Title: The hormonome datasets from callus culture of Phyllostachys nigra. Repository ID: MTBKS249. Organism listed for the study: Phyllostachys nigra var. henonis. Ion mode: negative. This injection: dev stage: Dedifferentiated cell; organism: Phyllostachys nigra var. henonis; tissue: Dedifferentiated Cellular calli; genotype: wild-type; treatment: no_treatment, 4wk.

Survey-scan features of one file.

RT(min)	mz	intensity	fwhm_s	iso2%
14.45	263.140	9.6e3	6	-
14.45	263.056	1.8e3	3	-
14.46	263.069	1.4e3	3	-
14.47	269.151	1.3e3	3	-
14.48	262.935	1.2e3	2	-
14.52	214.072	1.2e3	7	-
14.57	214.063	1.3e3	4	-
14.58	209.094	5.4e3	94	-
14.61	214.117	2.7e5	6	-
14.62	209.155	1.2e3	5	-
14.63	209.077	1.5e3	7	-
14.66	208.985	1.7e3	19	-
14.68	214.145	3.9e6	7	-
14.70	209.057	1.9e3	3	-
14.70	214.135	2.2e4	5	-
14.74	209.067	1.2e4	149	-
14.75	214.159	4.2e3	2	-
14.87	214.072	1.5e3	9	-
14.87	209.101	4.1e4	8	-
14.88	214.036	1.2e3	5	-
14.91	208.985	2.0e3	9	-
14.93	214.109	2.3e5	9	-
15.03	214.080	8.6e2	3	-
15.04	209.155	1.2e3	5	-
15.06	214.145	6.2e4	7	-
15.09	209.082	2.8e4	10	-
15.15	214.117	1.1e5	6	-
15.18	214.150	3.3e5	6	-
15.19	209.128	8.7e3	5	-
15.22	209.119	1.7e6	7	-
15.24	214.072	9.3e2	3	-
15.29	209.103	2.1e3	6	-
15.31	214.003	2.1e3	9	-
15.32	208.985	2.0e3	4	-
15.44	214.072	1.1e3	3	-
15.47	214.063	1.7e3	4	-
15.47	214.080	1.0e3	5	-
15.51	214.091	3.2e3	13	-
15.53	209.101	1.1e3	11	-
15.54	214.036	9.6e2	3	-
